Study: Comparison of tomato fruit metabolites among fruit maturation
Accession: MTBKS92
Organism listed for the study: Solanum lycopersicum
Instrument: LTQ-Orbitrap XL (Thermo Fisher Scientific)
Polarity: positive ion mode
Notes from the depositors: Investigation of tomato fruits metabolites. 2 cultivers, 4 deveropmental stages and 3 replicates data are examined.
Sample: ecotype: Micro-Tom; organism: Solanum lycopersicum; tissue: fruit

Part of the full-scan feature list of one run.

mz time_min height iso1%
1163.784 32.56 1.1e5 121
1163.534 32.56 3.9e4 -
972.428 32.59 1.9e5 51
886.428 32.59 1.7e5 39
381.035 32.59 1.0e5 -
931.830 32.59 4.3e4 -
819.415 32.62 9.0e4 -
931.630 32.62 6.4e4 -
235.176 32.62 4.2e4 -
195.088 32.74 2.2e5 -
235.175 32.83 3.4e4 -
229.199 33.05 8.8e4 -
808.360 33.08 1.0e5 35
235.184 33.08 5.2e4 -
235.177 33.14 6.5e4 -
235.186 33.34 3.7e4 -
625.254 33.53 7.3e4 42
304.175 33.80 3.7e4 -
724.375 33.83 7.0e4 36
579.389 34.10 3.9e4 47
235.176 34.20 8.0e4 -
295.274 34.20 7.6e4 17
235.184 34.20 6.0e4 -
235.176 34.46 6.1e4 -
240.196 34.56 6.6e4 -
235.185 34.72 5.0e4 -
810.376 35.02 1.8e5 33
235.184 35.15 4.1e4 -
235.176 35.25 4.0e4 -
301.285 35.35 5.4e4 18
235.175 35.41 6.5e4 -
235.185 35.41 5.5e4 -
141.959 35.71 8.9e4 -
378.042 35.91 3.6e4 -
113.964 35.94 4.0e4 -
201.008 36.01 1.3e5 7
235.175 36.01 3.8e4 -
195.088 36.11 2.1e5 -
404.207 36.27 2.3e5 24
432.238 36.27 1.6e5 28
469.309 36.27 5.8e4 35
387.180 36.31 2.2e5 23
762.211 36.31 7.5e4 34
235.175 36.64 5.0e4 -
235.186 36.77 5.1e4 -
235.176 37.13 4.4e4 -
235.184 37.46 6.0e4 -
214.253 37.49 8.2e4 -
195.088 37.52 2.0e5 -
235.176 37.65 7.0e4 -
167.013 37.75 6.4e4 -
640.318 37.79 5.0e4 35
235.175 38.02 3.6e4 -
230.248 38.15 5.4e4 -
254.211 38.32 5.9e4 19
242.284 38.58 4.9e4 -
182.985 38.65 1.2e5 -
151.035 38.71 3.5e4 -
323.306 38.88 1.3e5 20
316.285 39.08 2.4e5 19
235.176 39.18 4.8e4 -
122.096 39.21 5.6e4 -
125.986 39.74 6.3e4 -
299.306 39.74 4.3e4 13
235.185 39.87 5.1e4 -
235.175 39.87 4.4e4 -
387.193 40.00 3.5e4 -
235.175 40.03 3.4e4 -
443.233 40.26 1.4e5 28
247.118 40.26 7.0e4 11
235.175 40.88 3.7e4 -
235.186 40.88 3.7e4 -
460.269 41.04 2.2e5 27
790.242 41.04 1.0e5 34
235.185 41.40 4.9e4 -
235.176 41.43 4.3e4 -
235.176 41.73 4.6e4 -
244.227 41.76 3.9e4 -
443.233 41.83 2.4e5 27
235.184 42.09 4.9e4 -
235.176 42.09 4.6e4 -
235.175 42.79 3.5e4 -
235.176 42.92 6.1e4 -
235.185 43.02 5.8e4 -
415.211 43.22 6.4e4 30
1102.699 43.61 1.6e5 -
235.176 43.74 4.8e4 -
435.274 43.91 5.7e4 26
478.293 43.91 4.4e4 -
520.340 44.21 6.6e4 28
616.177 44.47 7.7e4 37
235.186 44.57 4.6e4 -
605.249 44.63 6.3e4 -
235.175 44.76 4.9e4 -
609.296 44.93 3.5e4 -
520.340 44.99 8.7e4 28
195.088 45.13 1.8e5 -
235.177 45.39 8.9e4 -
609.264 45.39 4.0e4 -
235.185 45.82 5.0e4 -
280.263 45.89 4.0e4 -
102.091 46.15 3.1e5 -
350.305 46.18 4.3e4 28
454.293 46.32 3.6e4 -
195.088 46.49 1.8e5 -
496.340 46.65 9.0e4 25
433.258 46.85 1.4e5 31
235.175 46.92 4.7e4 -
450.285 47.06 4.1e4 26
226.217 47.19 1.0e5 18
609.295 47.68 3.5e4 26
350.305 47.68 3.4e4 -
235.184 47.71 6.0e4 -
102.091 47.74 3.1e5 -
368.316 47.97 4.6e4 25
235.175 48.00 3.7e4 -
102.091 48.16 3.0e5 -
235.184 48.26 5.8e4 -
235.176 48.29 6.5e4 -
102.091 48.36 3.0e5 -
235.175 48.53 4.4e4 -
1118.723 48.73 2.6e5 -
237.187 48.77 4.4e4 -
235.173 48.77 4.2e4 -
1120.729 49.03 6.7e4 -
235.175 49.16 4.5e4 -
102.091 49.20 2.9e5 -
102.091 49.44 3.0e5 -
235.176 49.53 6.5e4 -
235.185 49.53 5.3e4 -
1101.696 49.57 2.5e5 -
1119.726 49.70 1.7e5 -
235.185 50.24 4.5e4 -
235.175 50.24 4.2e4 -
235.175 50.54 3.4e4 -
102.091 50.71 2.9e5 -
235.176 50.71 5.8e4 -
235.185 50.75 5.5e4 -
370.332 50.78 3.5e4 23
247.118 51.01 1.0e5 10
147.031 51.01 8.8e4 -
1103.703 51.01 6.2e4 -
682.401 51.05 1.1e5 37
843.454 51.05 3.7e4 -
355.284 51.08 4.3e4 -
372.347 51.15 5.4e4 22
235.184 51.55 5.9e4 -
102.091 51.59 2.8e5 -
235.176 51.78 5.0e4 -
102.091 52.05 2.8e5 -
235.176 52.34 5.1e4 -
279.159 52.38 4.2e4 -
149.023 52.38 4.2e4 -
389.112 52.55 8.4e4 22
766.531 52.58 4.0e4 36
297.082 52.58 3.8e4 -
722.505 52.65 4.5e4 38
634.452 52.82 4.7e4 33
678.479 52.82 4.5e4 43
776.573 52.85 3.7e4 35
732.547 52.95 9.0e4 37
590.426 52.95 3.9e4 33
688.521 53.08 1.6e5 37
644.494 53.19 2.4e5 39
154.990 53.31 3.5e4 -
235.176 53.41 4.8e4 -
102.091 53.51 2.7e5 -
235.184 53.51 5.8e4 -
283.175 53.54 4.8e4 13
451.363 53.64 3.5e4 28
424.363 53.71 2.9e5 23
239.149 53.74 4.3e4 -
407.337 53.77 5.6e4 25
380.337 53.84 1.3e5 21
195.123 53.84 5.1e4 -
151.097 53.84 4.8e4 -
363.310 53.87 1.1e5 20
319.284 53.87 4.5e4 -
336.311 53.97 6.0e4 -
504.324 54.21 4.2e4 42
487.297 54.21 3.5e4 33
235.174 54.37 3.9e4 -
235.176 54.43 6.1e4 -
102.091 54.53 2.3e5 -
102.091 54.73 2.8e5 -
469.393 54.73 4.3e4 -
242.248 54.73 4.3e4 19
235.175 54.83 3.5e4 -
407.337 54.92 5.5e4 25
425.366 54.92 3.6e4 -
724.411 54.96 2.0e5 40
363.310 54.99 1.2e5 25
336.311 55.02 9.9e4 22
380.337 55.06 1.1e5 26
319.284 55.06 1.1e5 19
102.091 55.12 2.4e5 -
275.258 55.16 4.3e4 19
254.248 55.39 1.1e5 17
235.184 55.39 6.7e4 -
235.177 55.43 4.5e4 -
